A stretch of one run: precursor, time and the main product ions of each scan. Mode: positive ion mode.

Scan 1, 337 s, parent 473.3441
{"peaks": [[473.3423, 1000], [471.3392, 220], [143.0872, 144], [121.1008, 138], [149.1337, 130], [87.0454, 124], [455.3500, 116], [151.0808, 113], [145.1087, 110], [175.0948, 99]]}

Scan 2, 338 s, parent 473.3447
{"peaks": [[473.3444, 1000], [282.2846, 208], [471.3258, 165], [385.1638, 158], [161.1316, 125], [123.1214, 109], [175.1476, 109], [330.2102, 109], [453.2495, 109], [409.8063, 106]]}

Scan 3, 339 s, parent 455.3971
{"peaks": [[455.3947, 1000], [282.2794, 933], [157.0943, 346], [174.1218, 142], [283.2815, 103], [326.3060, 83], [259.1650, 80], [183.0984, 77], [211.0491, 77], [133.0950, 75]]}

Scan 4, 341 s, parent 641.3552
{"peaks": [[561.3954, 1000], [562.4024, 438], [89.0582, 235], [133.0833, 130], [563.4105, 98], [639.3985, 87], [245.1428, 81], [639.3420, 79], [371.1657, 76], [441.3386, 71]]}

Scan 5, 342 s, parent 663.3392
{"peaks": [[663.3360, 1000], [133.0845, 248], [661.3929, 146], [661.4258, 127], [177.1078, 100], [660.4993, 89], [583.4440, 77], [660.3749, 77], [543.3577, 68], [660.4446, 68]]}

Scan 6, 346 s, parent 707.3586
{"peaks": [[707.3624, 1000], [587.4140, 113], [184.0766, 86], [606.4321, 86], [705.4113, 77], [705.4637, 74], [605.4145, 65], [607.4288, 57], [385.1818, 55], [704.3937, 53]]}

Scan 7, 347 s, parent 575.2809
{"peaks": [[575.2833, 1000], [495.3914, 478], [573.3748, 198], [496.3961, 174], [573.3212, 131], [496.3434, 125], [89.0545, 123], [133.0867, 108], [83.0465, 92], [155.1059, 90]]}

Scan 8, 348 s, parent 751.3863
{"peaks": [[751.3900, 1000], [325.3228, 309], [631.4346, 139], [326.3216, 121], [177.1109, 107], [747.9645, 98], [650.4577, 95], [749.4567, 92], [748.4136, 84], [710.4328, 76]]}

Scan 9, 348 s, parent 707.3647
{"peaks": [[707.3574, 1000], [705.4593, 141], [587.4150, 138], [627.4708, 129], [184.0700, 114], [325.3227, 109], [704.4359, 90], [385.1803, 87], [607.4388, 86], [703.9524, 83]]}

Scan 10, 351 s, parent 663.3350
{"peaks": [[663.3382, 1000], [583.4400, 118], [543.3828, 97], [661.3900, 58], [133.0859, 46], [177.1095, 42], [645.4216, 39], [131.0829, 33], [322.2395, 33], [395.3156, 33]]}

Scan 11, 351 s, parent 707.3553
{"peaks": [[707.3625, 1000], [587.4158, 167], [606.4256, 66], [588.4109, 65], [607.4301, 48], [627.4635, 43], [221.1340, 36], [123.0428, 35], [325.3222, 31], [647.4352, 29]]}

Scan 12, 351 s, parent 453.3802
{"peaks": [[453.3797, 1000], [113.0698, 289], [282.2774, 209], [89.0568, 192], [174.1222, 172], [283.2796, 166], [451.3967, 152], [195.1158, 140], [227.1663, 140], [437.3439, 129]]}

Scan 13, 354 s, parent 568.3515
{"peaks": [[568.3476, 1000], [307.2654, 300], [133.0870, 118], [565.3326, 113], [177.1106, 82], [111.1188, 64], [184.0701, 60], [175.0945, 55], [566.3730, 50], [188.1080, 49]]}

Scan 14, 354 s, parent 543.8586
{"peaks": [[307.2637, 1000], [308.2673, 421], [133.0880, 268], [526.3408, 265], [89.0559, 204], [357.2291, 199], [107.0829, 160], [189.1194, 156], [526.8409, 144], [309.2693, 137]]}

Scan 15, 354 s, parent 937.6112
{"peaks": [[937.6096, 1000], [933.6579, 61], [325.3201, 41], [934.6529, 30], [307.2621, 30], [308.2649, 22], [133.0849, 15], [823.5057, 14], [935.6739, 10], [824.5140, 9]]}

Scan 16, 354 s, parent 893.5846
{"peaks": [[893.5844, 1000], [325.3202, 36], [889.6274, 30], [308.2668, 25], [307.2621, 19], [779.4744, 18], [890.6364, 15], [133.0840, 10], [595.3273, 8], [385.1737, 8]]}

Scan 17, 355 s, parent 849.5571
{"peaks": [[849.5574, 1000], [845.6024, 33], [846.6087, 26], [325.3209, 17], [735.4447, 14], [308.2677, 13], [847.5209, 10], [845.5106, 10], [736.4501, 8], [177.1160, 7]]}

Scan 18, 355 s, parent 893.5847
{"peaks": [[893.5837, 1000], [325.3245, 34], [889.6323, 33], [779.4741, 23], [308.2639, 23], [307.2616, 18], [890.6347, 14], [710.4388, 13], [133.0831, 10], [780.4725, 9]]}

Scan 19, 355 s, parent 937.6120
{"peaks": [[937.6119, 1000], [325.3211, 65], [307.2614, 53], [308.2709, 48], [933.6625, 44], [823.5089, 33], [934.6439, 33], [121.0974, 19], [839.5881, 17], [133.0837, 16]]}

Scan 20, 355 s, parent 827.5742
{"peaks": [[307.2644, 1000], [809.5550, 294], [810.5645, 223], [308.2645, 211], [824.5173, 159], [823.5289, 146], [325.2754, 143], [89.0574, 141], [326.3255, 132], [325.3179, 112]]}

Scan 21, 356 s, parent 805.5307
{"peaks": [[805.5297, 1000], [801.5804, 39], [325.3223, 32], [803.4957, 23], [802.5819, 23], [766.5460, 20], [755.3870, 19], [184.0703, 18], [89.0578, 16], [393.3148, 16]]}

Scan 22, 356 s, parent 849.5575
{"peaks": [[849.5553, 1000], [325.3217, 95], [326.3245, 29], [847.5626, 25], [551.3091, 21], [846.5663, 20], [751.5106, 20], [847.6036, 19], [845.5959, 19], [735.4619, 17]]}

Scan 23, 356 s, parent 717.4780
{"peaks": [[717.4765, 1000], [325.3214, 76], [603.3762, 62], [307.2634, 30], [184.0725, 29], [173.1153, 27], [715.4427, 26], [337.2084, 26], [289.1754, 25], [133.0837, 23]]}

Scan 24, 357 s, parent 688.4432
{"peaks": [[685.9550, 1000], [686.4513, 985], [133.0856, 409], [177.1103, 267], [685.4355, 241], [89.0586, 202], [221.1394, 197], [301.2642, 179], [199.1237, 163], [325.3152, 158]]}

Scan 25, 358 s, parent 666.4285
{"peaks": [[663.9367, 1000], [664.4379, 821], [133.0867, 417], [89.0563, 279], [199.1220, 269], [177.1120, 249], [221.1407, 207], [655.9311, 195], [655.4199, 190], [265.1639, 161]]}

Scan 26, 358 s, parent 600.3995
{"peaks": [[133.0852, 1000], [597.8984, 914], [155.0997, 729], [598.4038, 654], [89.0576, 583], [597.3798, 506], [177.1112, 494], [221.1387, 491], [589.8920, 320], [124.0821, 289]]}

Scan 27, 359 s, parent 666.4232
{"peaks": [[666.4169, 1000], [663.9409, 252], [664.4375, 247], [663.4125, 126], [133.0842, 113], [89.0581, 112], [221.1364, 82], [177.1102, 74], [199.1243, 71], [232.1260, 54]]}

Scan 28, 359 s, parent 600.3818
{"peaks": [[600.3776, 1000], [597.8981, 162], [133.0853, 155], [598.4023, 122], [589.3882, 83], [199.1245, 80], [89.0573, 74], [177.1118, 70], [155.0980, 65], [221.1387, 58]]}

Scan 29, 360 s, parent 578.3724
{"peaks": [[133.0845, 1000], [575.8803, 926], [89.0580, 834], [576.3857, 810], [177.1119, 625], [155.0978, 470], [243.1528, 420], [575.3538, 385], [567.8772, 315], [221.1358, 304]]}

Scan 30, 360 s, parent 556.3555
{"peaks": [[556.3509, 1000], [133.0846, 245], [89.0566, 157], [553.8605, 132], [177.1114, 98], [221.1384, 89], [553.3397, 75], [545.3617, 69], [554.3763, 52], [545.8649, 44]]}

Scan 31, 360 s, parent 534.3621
{"peaks": [[133.0845, 1000], [177.1126, 533], [89.0575, 511], [378.3488, 437], [531.3340, 301], [221.1405, 273], [531.8297, 270], [523.3463, 241], [532.3572, 172], [155.0961, 163]]}

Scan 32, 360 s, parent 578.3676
{"peaks": [[578.3637, 1000], [576.3873, 148], [177.1113, 138], [133.0845, 131], [575.3544, 118], [575.8844, 107], [89.0574, 105], [221.1387, 98], [567.3738, 83], [227.2007, 70]]}

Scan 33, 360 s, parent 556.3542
{"peaks": [[556.3490, 1000], [177.1120, 163], [133.0851, 121], [89.0588, 113], [553.8727, 91], [553.3364, 75], [553.8409, 60], [554.3732, 59], [221.1379, 55], [554.6678, 49]]}

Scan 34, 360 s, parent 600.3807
{"peaks": [[600.3752, 1000], [597.9006, 141], [177.1113, 134], [597.3651, 118], [89.0574, 113], [133.0842, 86], [589.3973, 81], [598.4055, 79], [221.1388, 76], [210.1162, 55]]}

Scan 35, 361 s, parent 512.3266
{"peaks": [[512.3245, 1000], [133.0845, 174], [89.0584, 142], [177.1124, 125], [227.1985, 97], [509.8165, 93], [509.3178, 78], [166.0918, 68], [501.3304, 60], [510.3306, 58]]}

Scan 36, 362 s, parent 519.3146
{"peaks": [[519.3129, 1000], [227.2003, 417], [517.3666, 148], [133.0846, 134], [228.2029, 117], [89.0567, 115], [166.0884, 60], [87.0422, 49], [124.0796, 48], [177.1102, 42]]}

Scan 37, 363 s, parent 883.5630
{"peaks": [[883.5634, 1000], [227.1989, 47], [879.6105, 35], [880.6076, 20], [228.2031, 17], [881.6247, 8], [879.5276, 7], [881.5248, 5], [683.3771, 5]]}

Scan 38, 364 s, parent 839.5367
{"peaks": [[839.5368, 1000], [227.2006, 43], [835.5901, 32], [228.2018, 23], [836.5821, 20], [837.5667, 17], [639.3611, 9], [835.5246, 6], [184.0737, 6], [818.5528, 5]]}

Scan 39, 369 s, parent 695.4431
{"peaks": [[695.4369, 1000], [693.4705, 743], [692.9592, 312], [133.0847, 84], [89.0570, 67], [243.1527, 57], [177.1128, 51], [684.4460, 48], [221.1395, 39], [117.0902, 30]]}

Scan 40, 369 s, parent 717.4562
{"peaks": [[717.4509, 1000], [714.9731, 435], [715.4766, 300], [177.1113, 99], [133.0840, 89], [706.9608, 58], [706.4626, 57], [89.0581, 53], [221.1400, 47], [113.1318, 42]]}

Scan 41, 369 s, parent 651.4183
{"peaks": [[651.4123, 1000], [649.4448, 594], [648.9310, 191], [133.0844, 133], [89.0575, 116], [199.1247, 94], [221.1386, 87], [177.1090, 85], [648.4001, 67], [265.1678, 64]]}

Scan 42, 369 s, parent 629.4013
{"peaks": [[629.3970, 1000], [626.9158, 166], [627.4202, 144], [133.0845, 142], [89.0581, 135], [177.1119, 134], [221.1376, 77], [618.4091, 68], [626.3850, 58], [243.1497, 47]]}

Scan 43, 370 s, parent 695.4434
{"peaks": [[695.4373, 1000], [693.4734, 542], [692.9619, 286], [133.0860, 65], [89.0572, 59], [684.4504, 48], [177.1145, 43], [265.1617, 39], [684.9476, 32], [85.0997, 30]]}

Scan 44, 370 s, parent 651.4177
{"peaks": [[651.4116, 1000], [649.4485, 392], [648.9351, 164], [89.0574, 79], [133.0858, 73], [177.1106, 67], [221.1369, 59], [640.4286, 49], [648.4032, 35], [243.1539, 34]]}

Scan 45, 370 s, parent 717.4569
{"peaks": [[717.4513, 1000], [715.4734, 332], [714.9705, 315], [133.0855, 96], [177.1123, 94], [89.0572, 93], [221.1374, 71], [714.4406, 61], [706.4652, 45], [199.1243, 39]]}

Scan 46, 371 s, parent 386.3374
{"peaks": [[343.3307, 1000], [386.3375, 927], [282.2790, 842], [131.0798, 543], [369.3143, 167], [344.3328, 167], [283.2843, 85], [113.0681, 84], [326.3050, 79], [114.0523, 70]]}

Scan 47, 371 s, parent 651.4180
{"peaks": [[651.4124, 1000], [649.4458, 398], [648.9329, 192], [133.0847, 91], [177.1107, 80], [89.0566, 72], [221.1383, 71], [648.3977, 46], [243.1533, 40], [640.4220, 39]]}

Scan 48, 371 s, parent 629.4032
{"peaks": [[629.3984, 1000], [627.4194, 152], [626.9184, 132], [133.0840, 103], [89.0572, 84], [177.1096, 71], [199.1244, 42], [221.1358, 39], [232.1288, 35], [85.0998, 32]]}

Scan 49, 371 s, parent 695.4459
{"peaks": [[695.4374, 1000], [693.4674, 431], [692.9566, 258], [177.1126, 112], [89.0567, 84], [133.0843, 83], [692.4163, 64], [221.1383, 45], [684.4404, 35], [684.9419, 33]]}

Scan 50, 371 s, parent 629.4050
{"peaks": [[629.3973, 1000], [626.9202, 246], [627.4207, 182], [133.0854, 167], [177.1117, 131], [89.0574, 101], [618.4059, 74], [221.1382, 62], [626.3881, 61], [243.1505, 58]]}

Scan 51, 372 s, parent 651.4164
{"peaks": [[651.4110, 1000], [649.4415, 196], [648.9338, 169], [177.1127, 94], [133.0840, 89], [221.1389, 64], [89.0572, 60], [648.4039, 51], [199.1252, 34], [640.4164, 25]]}

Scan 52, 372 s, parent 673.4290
{"peaks": [[673.4235, 1000], [670.9481, 205], [671.4478, 200], [133.0855, 90], [177.1132, 59], [89.0573, 50], [221.1382, 40], [670.4150, 36], [662.4361, 30], [265.1638, 29]]}

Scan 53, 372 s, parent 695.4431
{"peaks": [[695.4387, 1000], [693.4700, 280], [692.9595, 233], [89.0567, 83], [177.1116, 72], [133.0839, 63], [692.4340, 48], [684.4417, 35], [221.1375, 32], [684.9487, 32]]}

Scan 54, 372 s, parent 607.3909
{"peaks": [[607.3843, 1000], [605.4130, 176], [604.9054, 150], [133.0845, 120], [177.1114, 87], [604.3778, 76], [89.0574, 73], [596.3920, 58], [221.1387, 49], [243.1503, 42]]}

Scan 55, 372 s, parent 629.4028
{"peaks": [[629.3986, 1000], [626.9196, 168], [627.4176, 157], [133.0848, 111], [177.1122, 105], [89.0569, 96], [221.1394, 80], [626.3902, 80], [199.1242, 39], [618.4122, 35]]}

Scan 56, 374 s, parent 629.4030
{"peaks": [[629.3984, 1000], [627.4176, 155], [626.9186, 145], [133.0841, 104], [177.1102, 88], [221.1370, 70], [89.0568, 67], [626.3906, 50], [618.4036, 43], [243.1538, 42]]}

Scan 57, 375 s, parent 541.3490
{"peaks": [[541.3448, 1000], [133.0844, 149], [177.1104, 145], [89.0577, 143], [538.3322, 85], [538.8636, 72], [221.1387, 68], [199.1249, 55], [539.3627, 51], [155.0980, 41]]}

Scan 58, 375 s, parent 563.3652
{"peaks": [[563.3588, 1000], [133.0853, 149], [89.0573, 129], [177.1128, 115], [561.3890, 113], [560.3475, 90], [560.8721, 49], [221.1394, 49], [155.0977, 47], [552.3656, 38]]}

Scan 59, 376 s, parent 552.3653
{"peaks": [[552.3586, 1000], [133.0852, 483], [89.0573, 316], [177.1108, 289], [166.0909, 248], [461.2664, 131], [254.1444, 116], [99.1155, 113], [289.1649, 111], [144.0768, 110]]}

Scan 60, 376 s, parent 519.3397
{"peaks": [[177.1120, 1000], [133.0844, 969], [89.0574, 874], [516.3225, 598], [517.3671, 449], [199.1261, 351], [155.1003, 318], [516.8299, 304], [85.0998, 230], [221.1420, 211]]}

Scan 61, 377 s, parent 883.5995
{"peaks": [[883.5994, 1000], [879.6512, 26], [881.5888, 20], [880.6511, 18], [879.5870, 7], [133.0869, 5], [862.6236, 5], [371.3241, 5], [509.2406, 5]]}

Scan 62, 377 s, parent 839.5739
{"peaks": [[839.5726, 1000], [837.5565, 33], [835.6183, 20], [836.6163, 13], [184.0739, 9], [837.4669, 9], [465.2096, 7], [393.3009, 7], [177.1124, 6], [837.6247, 6]]}

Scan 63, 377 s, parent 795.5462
{"peaks": [[795.5450, 1000], [793.5262, 55], [791.5983, 24], [89.0579, 12], [792.5968, 11], [133.0863, 6], [792.5510, 6], [493.2867, 6], [276.1548, 6], [774.5562, 5]]}

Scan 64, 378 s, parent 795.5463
{"peaks": [[795.5452, 1000], [793.5297, 28], [791.5902, 26], [407.3307, 6]]}

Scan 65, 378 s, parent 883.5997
{"peaks": [[883.5988, 1000], [879.6445, 24], [880.6487, 12], [881.5797, 9], [420.3242, 6], [881.6412, 5]]}

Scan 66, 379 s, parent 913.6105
{"peaks": [[913.6111, 1000], [909.6562, 39], [910.6636, 19], [133.0842, 6], [89.0587, 6], [911.6694, 6]]}

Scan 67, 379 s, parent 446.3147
{"peaks": [[133.0849, 1000], [89.0575, 702], [177.1115, 697], [444.3362, 429], [155.0982, 409], [443.3343, 345], [102.0652, 343], [199.1251, 230], [443.7749, 201], [124.0782, 186]]}

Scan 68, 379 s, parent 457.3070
{"peaks": [[89.0572, 1000], [133.0841, 897], [166.0899, 464], [144.0773, 383], [188.1021, 353], [177.1145, 292], [85.1001, 268], [333.1888, 209], [377.2115, 194], [373.2104, 185]]}

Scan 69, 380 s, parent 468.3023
{"peaks": [[468.2971, 1000], [89.0573, 218], [465.7915, 167], [465.2877, 166], [133.0846, 154], [177.1109, 128], [465.4160, 98], [466.2884, 65], [85.0990, 61], [155.0975, 53]]}

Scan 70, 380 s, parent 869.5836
{"peaks": [[869.5839, 1000], [865.6300, 35], [866.6353, 22], [133.0837, 6], [867.6348, 5]]}

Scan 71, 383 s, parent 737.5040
{"peaks": [[737.5038, 1000], [733.5560, 5]]}

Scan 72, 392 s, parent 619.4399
{"peaks": [[619.4398, 1000], [540.0042, 12]]}

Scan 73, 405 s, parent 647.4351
{"peaks": [[647.4345, 1000], [645.4441, 38], [644.4689, 25], [644.4960, 24], [89.0579, 21], [391.2981, 17], [225.0950, 16], [644.4252, 15], [177.1186, 14], [459.3333, 14]]}

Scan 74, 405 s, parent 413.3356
{"peaks": [[282.2791, 1000], [413.3307, 604], [283.2827, 283], [353.3176, 233], [157.0961, 223], [87.0413, 210], [158.0793, 159], [385.3376, 123], [411.3129, 111], [115.0834, 91]]}

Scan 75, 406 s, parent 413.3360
{"peaks": [[282.2788, 1000], [157.0960, 955], [353.3108, 723], [87.0357, 202], [283.2797, 194], [411.2999, 194], [175.1123, 146], [411.3455, 146], [158.0822, 138], [354.3235, 128]]}

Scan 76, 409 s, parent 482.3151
{"peaks": [[482.3150, 1000], [465.3743, 385], [283.1739, 273], [466.3844, 126], [243.1430, 120], [133.0834, 107], [89.0569, 98], [221.1415, 86], [85.0993, 79], [177.1072, 72]]}

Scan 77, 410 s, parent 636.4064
{"peaks": [[636.4072, 1000], [633.4534, 746], [184.0737, 406], [634.4500, 320], [633.9248, 151], [133.0853, 114], [89.0578, 83], [329.3103, 35], [177.1092, 30]]}

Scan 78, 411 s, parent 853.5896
{"peaks": [[853.5892, 1000], [851.4819, 26], [851.5704, 18], [849.5360, 14], [850.5781, 14], [850.6558, 14], [184.0705, 12], [832.5873, 12], [436.3457, 11], [391.2900, 10]]}

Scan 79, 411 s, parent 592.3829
{"peaks": [[592.3793, 1000], [589.4276, 254], [590.4279, 154], [589.8982, 69], [89.0571, 30], [133.0849, 30], [581.8906, 29], [581.3884, 28], [188.1031, 21], [177.1125, 21]]}

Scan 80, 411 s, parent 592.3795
{"peaks": [[592.3807, 1000], [589.4264, 406], [590.4066, 172], [589.9001, 101], [89.0574, 89], [581.3898, 52], [581.8823, 50], [221.1382, 46], [254.1424, 27], [177.1106, 26]]}

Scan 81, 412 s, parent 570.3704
{"peaks": [[570.3674, 1000], [89.0575, 76], [133.0846, 75], [568.3846, 59], [559.3787, 45], [567.8878, 40], [559.8754, 34], [177.1119, 29], [567.3666, 27], [276.1532, 19]]}

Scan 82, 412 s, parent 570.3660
{"peaks": [[570.3658, 1000], [568.3887, 79], [567.8898, 74], [89.0573, 36], [133.0840, 33], [559.3820, 29], [567.3558, 20], [254.1409, 17], [374.2753, 17], [567.4462, 17]]}

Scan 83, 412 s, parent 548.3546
{"peaks": [[548.3530, 1000], [545.4015, 115], [133.0849, 61], [545.3510, 54], [546.3915, 48], [177.1114, 41], [537.3604, 38], [545.8701, 35], [89.0556, 34], [308.2251, 20]]}

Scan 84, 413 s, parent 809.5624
{"peaks": [[809.5634, 1000], [807.4469, 31], [806.5587, 29], [805.6194, 24], [184.0733, 22], [807.5270, 18], [806.4818, 10], [807.6076, 10], [806.6092, 10], [805.5331, 8]]}

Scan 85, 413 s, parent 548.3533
{"peaks": [[548.3524, 1000], [545.4002, 115], [546.3922, 65], [545.8671, 46], [89.0582, 35], [537.3623, 34], [537.8634, 32], [133.0846, 31], [166.0896, 29], [177.1121, 24]]}

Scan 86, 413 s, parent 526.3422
{"peaks": [[526.3410, 1000], [133.0845, 55], [89.0579, 48], [177.1121, 46], [524.3580, 34], [523.8588, 34], [523.3284, 31], [188.1024, 29], [515.3481, 27], [166.0891, 27]]}

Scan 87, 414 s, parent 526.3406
{"peaks": [[526.3400, 1000], [133.0855, 71], [515.8491, 39], [89.0576, 38], [177.1112, 28], [523.3287, 28], [523.8604, 26], [232.1276, 25], [524.3556, 24], [188.1046, 21]]}

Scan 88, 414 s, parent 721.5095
{"peaks": [[721.5074, 1000], [719.4344, 39], [719.3983, 38], [184.0765, 12], [465.3391, 10], [391.2871, 8], [718.4880, 8], [718.5475, 8], [717.5512, 8], [718.4531, 8]]}

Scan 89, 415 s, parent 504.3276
{"peaks": [[504.3266, 1000], [501.3723, 52], [501.3235, 42], [89.0564, 35], [493.8404, 33], [493.3353, 32], [502.3742, 28], [133.0841, 26], [501.8507, 26], [177.1119, 26]]}

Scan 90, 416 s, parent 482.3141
{"peaks": [[482.3138, 1000], [89.0577, 63], [133.0833, 52], [471.3225, 39], [373.2130, 39], [479.3042, 33], [188.1022, 28], [177.1109, 28], [166.0887, 27], [479.8067, 25]]}

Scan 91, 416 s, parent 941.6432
{"peaks": [[941.6425, 1000], [937.6910, 31], [938.6967, 13], [133.0842, 6], [89.0567, 5]]}

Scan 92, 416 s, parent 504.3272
{"peaks": [[504.3272, 1000], [501.3763, 137], [502.3739, 75], [493.3368, 63], [89.0579, 48], [166.0917, 42], [133.0847, 33], [144.0753, 30], [177.1115, 28], [501.8219, 27]]}

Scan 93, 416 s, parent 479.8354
{"peaks": [[89.0572, 1000], [471.3235, 631], [133.0848, 522], [188.1029, 467], [373.2156, 395], [166.0884, 330], [210.1146, 303], [471.8228, 281], [177.1111, 262], [232.1282, 226]]}

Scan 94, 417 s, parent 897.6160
{"peaks": [[897.6155, 1000], [893.6632, 35], [894.6642, 15], [895.6725, 5], [876.6283, 5]]}

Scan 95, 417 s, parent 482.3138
{"peaks": [[482.3139, 1000], [133.0845, 50], [89.0560, 48], [471.3197, 36], [373.2108, 30], [479.3050, 30], [479.8205, 27], [188.1028, 26], [480.3132, 18], [286.2150, 18]]}

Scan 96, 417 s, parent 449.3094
{"peaks": [[89.0569, 1000], [133.0841, 576], [166.0908, 527], [351.2022, 343], [177.1125, 316], [144.0775, 269], [188.1005, 248], [210.1174, 226], [254.1436, 193], [221.1385, 173]]}

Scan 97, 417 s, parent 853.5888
{"peaks": [[853.5889, 1000], [849.6356, 25], [850.6376, 11]]}

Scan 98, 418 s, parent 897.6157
{"peaks": [[897.6161, 1000], [893.6658, 19], [894.6660, 9], [89.0563, 7], [133.0844, 5]]}

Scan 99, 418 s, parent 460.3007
{"peaks": [[460.3001, 1000], [457.3053, 45], [457.3523, 36], [457.7954, 33], [133.0851, 30], [89.0582, 29], [188.1033, 26], [351.1996, 26], [458.3475, 22], [210.1160, 21]]}

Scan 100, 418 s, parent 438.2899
{"peaks": [[438.2873, 1000], [89.0577, 79], [133.0837, 74], [435.7836, 58], [177.1113, 35], [155.0972, 23], [436.2829, 23], [435.2780, 21], [80.0525, 18], [102.0667, 17]]}
